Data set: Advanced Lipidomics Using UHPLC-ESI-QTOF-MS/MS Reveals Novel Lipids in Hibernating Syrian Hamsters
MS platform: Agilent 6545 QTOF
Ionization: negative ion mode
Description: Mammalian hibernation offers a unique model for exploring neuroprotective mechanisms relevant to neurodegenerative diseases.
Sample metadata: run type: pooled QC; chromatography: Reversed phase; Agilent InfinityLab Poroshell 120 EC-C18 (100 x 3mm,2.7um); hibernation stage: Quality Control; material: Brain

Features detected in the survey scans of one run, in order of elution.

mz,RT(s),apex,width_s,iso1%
1102.554,652,2.5e3,11,-
710.322,652,1.5e3,10,-
881.544,652,8.0e2,12,-
568.298,653,1.3e3,12,-
102.973,653,1.1e3,4,-
894.623,653,3.5e3,11,43
870.621,653,1.6e3,14,59
805.558,654,7.9e2,11,-
804.555,656,1.5e3,12,-
517.297,656,1.3e3,35,-
451.328,656,1.2e3,75,-
828.610,658,1.6e3,13,-
675.475,658,7.8e2,13,70
860.565,660,2.0e3,13,-
1104.569,660,1.3e3,15,62
867.626,660,9.4e2,8,-
102.931,660,9.1e2,64,-
221.153,660,8.4e2,31,-
861.544,660,1.1e3,12,-
730.538,661,1.6e3,11,45
659.505,661,8.1e2,12,-
1048.561,661,7.9e2,11,-
802.563,661,7.9e2,23,-
940.564,661,5.2e3,15,61
884.556,661,1.7e3,11,-
969.620,661,1.1e3,13,-
1022.566,662,2.4e3,16,64
800.559,662,1.7e3,11,-
907.637,662,9.6e2,17,-
865.538,663,3.0e3,10,-
829.612,663,1.0e3,16,-
834.521,663,9.8e2,14,-
885.560,663,8.1e2,13,-
972.641,663,2.5e3,9,58
947.540,663,1.5e3,9,32
339.247,663,9.1e2,13,-
809.531,663,8.4e2,6,-
622.270,663,7.8e2,9,-
801.562,664,1.0e3,10,-
864.534,664,5.7e3,12,-
946.537,665,2.6e3,10,-
887.617,665,2.3e3,17,-
968.616,665,1.7e3,16,-
1028.539,665,1.6e3,10,54
808.528,665,1.5e3,7,-
213.185,665,9.9e2,46,-
396.316,665,1.2e3,21,-
102.974,665,8.1e2,19,-
470.278,666,3.4e3,64,-
521.274,666,1.8e3,36,36
866.540,666,8.5e2,15,-
841.603,666,3.8e3,13,59
116.928,666,2.4e3,78,-
844.579,666,1.7e3,10,53
806.987,666,9.8e2,15,-
1050.619,667,8.3e2,14,-
817.560,667,8.2e2,9,-
886.614,667,4.9e3,15,-
996.009,668,5.7e3,141,-
754.565,668,1.2e3,5,-
1472.148,668,9.9e2,7,99
418.325,668,9.1e2,17,-
232.170,668,8.8e2,12,-
583.371,668,7.8e2,19,-
471.280,669,1.2e3,51,-
158.938,669,1.1e3,5,-
868.597,669,9.8e2,10,-
703.568,669,8.0e2,10,-
816.617,669,6.5e3,7,48
853.619,669,2.8e3,8,41
1016.623,669,2.8e3,7,61
769.557,669,2.6e3,7,-
934.620,669,2.5e3,7,68
854.577,669,1.9e3,6,66
1098.625,669,1.2e3,6,55
468.281,670,6.1e3,4,-
994.640,670,4.2e3,7,55
898.676,670,3.9e3,7,-
1062.820,670,2.1e3,7,-
815.617,670,1.5e3,8,-
867.597,670,1.0e3,34,-
1054.884,670,9.9e2,7,-
393.317,670,9.6e2,28,-
1140.614,670,8.3e2,6,-
874.557,670,6.6e3,6,54
855.632,670,6.3e3,7,-
902.565,670,5.4e3,7,67
850.545,670,2.4e3,7,52
906.633,670,1.7e3,18,-
700.585,670,1.5e3,3,49
888.626,670,1.5e3,11,52
582.368,670,1.4e3,15,-
271.227,670,1.3e3,22,-
353.213,670,7.9e2,18,-
852.617,671,5.1e3,7,-
956.560,671,2.8e3,6,49
1048.805,671,2.7e3,7,61
1096.805,671,1.8e3,7,72
997.012,671,1.6e3,106,-
1077.839,671,1.1e3,8,50
